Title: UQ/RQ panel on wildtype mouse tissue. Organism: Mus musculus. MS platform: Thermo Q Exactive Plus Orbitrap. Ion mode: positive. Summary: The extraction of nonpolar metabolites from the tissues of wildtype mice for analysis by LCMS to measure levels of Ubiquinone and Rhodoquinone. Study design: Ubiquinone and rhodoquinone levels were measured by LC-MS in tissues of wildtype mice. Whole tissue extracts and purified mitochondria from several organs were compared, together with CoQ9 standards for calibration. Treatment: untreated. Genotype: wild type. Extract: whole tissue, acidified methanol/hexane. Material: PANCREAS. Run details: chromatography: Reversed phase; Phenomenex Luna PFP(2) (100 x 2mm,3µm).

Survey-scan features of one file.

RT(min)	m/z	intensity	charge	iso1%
7.01	670.423	1.6e4	-	-
7.02	723.509	2.0e4	-	-
7.07	807.568	1.8e4	-	-
7.10	898.747	1.6e4	-	-
7.11	867.698	2.2e4	-	-
7.11	789.635	1.8e4	-	-
7.12	750.526	1.7e4	-	-
7.13	883.681	2.4e4	-	-
7.15	642.507	2.0e4	-	-
7.17	774.446	2.9e4	-	-
7.17	935.720	2.7e4	1	59
7.17	907.657	2.5e4	-	-
7.17	863.625	2.3e4	-	-
7.17	791.544	2.3e4	1	64
7.17	891.686	2.2e4	-	-
7.17	819.600	1.9e4	-	-
7.17	951.670	1.7e4	-	-
7.17	947.759	1.7e4	-	-
7.17	836.583	1.6e4	-	-
7.20	610.610	2.3e4	-	-
7.20	888.810	1.7e4	1	48
7.22	883.702	3.9e4	1	76
7.22	867.731	3.3e4	-	-
7.22	796.539	1.7e4	-	-
7.23	933.683	1.8e4	1	57
7.24	615.574	4.1e4	-	-
7.24	908.679	1.6e4	-	-
7.25	910.704	2.6e4	-	-
7.25	805.557	1.7e4	-	-
7.25	858.674	1.7e4	-	-
7.25	605.411	1.6e4	-	-
7.26	868.733	2.1e4	-	-
7.26	857.680	1.6e4	-	-
7.27	789.630	1.8e4	-	-
7.27	857.696	1.5e4	-	-
7.28	681.489	2.9e4	-	-
7.28	640.594	1.9e4	-	-
7.28	642.515	1.7e4	-	-
7.29	626.668	2.5e4	1	56
7.31	832.578	1.6e4	-	-
7.32	867.702	2.8e4	1	57
7.32	883.680	2.4e4	-	-
7.32	913.722	2.2e4	-	-
7.33	917.707	2.2e4	-	-
7.33	920.724	1.9e4	-	-
7.33	635.462	1.7e4	-	-
7.33	789.635	1.6e4	-	-
7.36	910.685	1.8e4	-	-
7.36	939.736	1.7e4	-	-
7.36	764.524	1.6e4	-	-
7.38	723.510	1.8e4	1	50
7.38	836.579	1.6e4	-	-
7.41	949.786	2.2e4	1	72
7.42	933.816	2.4e4	-	-
7.42	642.514	1.8e4	-	-
7.44	926.749	1.7e4	-	-
7.45	677.472	2.6e4	-	-
7.45	687.399	2.1e4	1	28
7.45	796.523	1.7e4	-	-
7.45	927.727	1.7e4	-	-
7.45	966.739	1.6e4	-	-
7.47	935.706	2.2e4	-	-
7.47	819.602	1.8e4	-	-
7.49	939.727	2.4e4	1	51
7.49	653.450	2.0e4	-	-
7.49	942.765	1.9e4	-	-
7.49	611.353	1.6e4	-	-
7.50	652.447	2.7e4	-	-
7.50	900.736	1.9e4	-	-
7.50	929.264	1.7e4	1	74
7.50	753.518	1.5e4	-	-
7.52	614.490	1.8e4	-	-
7.53	929.765	1.5e4	2	80
7.54	651.452	2.4e4	-	-
7.54	732.554	1.8e4	-	-
7.58	814.644	1.6e4	-	-
7.59	941.723	1.8e4	-	-
7.61	666.463	1.6e4	-	-
7.62	909.691	4.1e4	1	52
7.62	615.584	3.6e4	-	-
7.62	818.455	2.2e4	-	-
7.62	891.694	2.0e4	1	80
7.62	884.685	1.9e4	-	-
7.62	841.677	1.5e4	-	-
7.63	894.715	2.8e4	-	-
7.63	913.715	2.3e4	-	-
7.63	920.722	2.3e4	-	-
7.63	917.711	2.2e4	-	-
7.63	885.695	2.1e4	-	-
7.63	863.621	1.9e4	-	-
7.63	940.725	1.8e4	-	-
7.63	907.625	1.7e4	-	-
7.65	851.807	2.1e4	-	-
7.65	775.573	1.8e4	-	-
7.66	937.720	1.8e4	-	-
7.67	819.592	1.7e4	-	-
7.69	892.694	1.6e4	-	-
7.69	744.574	1.5e4	1	45
7.70	640.592	2.1e4	-	-
7.70	737.553	2.1e4	-	-
